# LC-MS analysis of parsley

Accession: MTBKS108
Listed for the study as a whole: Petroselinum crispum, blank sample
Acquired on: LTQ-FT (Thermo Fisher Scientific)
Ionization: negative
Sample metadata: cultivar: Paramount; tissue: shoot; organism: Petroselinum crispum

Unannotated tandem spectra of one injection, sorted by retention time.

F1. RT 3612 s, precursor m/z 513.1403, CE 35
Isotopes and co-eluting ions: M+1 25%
strong (>30%): 349.1617 367.1429 162.9800 469.2534
medium (5-30%): 409.2527
weak (<5%): 307.1628 491.2051

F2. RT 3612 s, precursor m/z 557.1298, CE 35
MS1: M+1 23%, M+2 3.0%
strong (>30%): 513.1470 514.1138
medium (5-30%): 535.3539
weak (<5%): 471.1084

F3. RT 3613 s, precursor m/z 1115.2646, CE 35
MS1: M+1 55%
strong (>30%): 1029.2693
medium (5-30%): 1072.7434 1028.5951 1027.1310 1099.0262 1031.0134
weak (<5%): 986.5854 1055.4111

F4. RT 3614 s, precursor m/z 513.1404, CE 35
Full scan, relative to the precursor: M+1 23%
strong (>30%): 349.1190 367.1540 163.0847 469.1353
medium (5-30%): 409.1351
weak (<5%): 491.1478 211.0502 307.2757 325.2540 289.1539

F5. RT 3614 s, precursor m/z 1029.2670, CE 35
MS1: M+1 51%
strong (>30%): 985.1467

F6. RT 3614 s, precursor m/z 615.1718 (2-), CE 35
strong (>30%): 469.1929 471.2371 761.1672
medium (5-30%): 542.2238 553.2997 570.8311 717.2112 584.3389 427.1985 513.2662 543.2500 325.2016 564.2039 307.0717 291.2064 451.2141 571.4734 425.1570 597.4297 1067.1198 509.3030 511.2385 407.3379 525.2130 533.2188
weak (<5%): 349.1805 529.3959 313.1517

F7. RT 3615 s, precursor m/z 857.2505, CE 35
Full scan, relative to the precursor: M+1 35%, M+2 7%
strong (>30%): 813.1506
medium (5-30%): 587.0733 839.0716
weak (<5%): 577.5167 815.5111 777.3094 723.5506 591.3335 771.2158 814.2493 417.4786 570.1469 633.4388 563.3360

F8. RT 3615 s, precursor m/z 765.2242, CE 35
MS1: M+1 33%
strong (>30%): 721.1884 747.5113
medium (5-30%): 485.4119 503.2812 729.2768
weak (<5%): 316.2226 617.2544 621.4382 563.1093 748.3997 734.2538 704.5368

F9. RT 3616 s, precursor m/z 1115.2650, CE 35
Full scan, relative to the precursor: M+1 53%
strong (>30%): 1028.2588
medium (5-30%): 1027.5612 1072.0352
weak (<5%): 1070.8903 1030.0763 986.1021 863.9960

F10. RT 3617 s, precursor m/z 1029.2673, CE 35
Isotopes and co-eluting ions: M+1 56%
strong (>30%): 985.1447

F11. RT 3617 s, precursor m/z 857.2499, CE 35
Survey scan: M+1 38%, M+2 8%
strong (>30%): 813.1493
medium (5-30%): 839.1835
weak (<5%): 776.7849 583.5347 815.4922 587.1888 810.1088 527.4506 417.2175 825.5263

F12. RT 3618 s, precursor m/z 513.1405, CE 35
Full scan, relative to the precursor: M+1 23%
strong (>30%): 350.1982 470.2900 410.3171 368.2207 163.0298 349.1776 492.2022 367.1899
medium (5-30%): 164.1156 469.1461 308.1869 409.2868 496.3416 291.2339 307.0486 211.1491 326.3715
weak (<5%): 292.0984 212.1807 468.2967 289.1939 245.0348 382.2885 453.5430 230.0923 452.3550
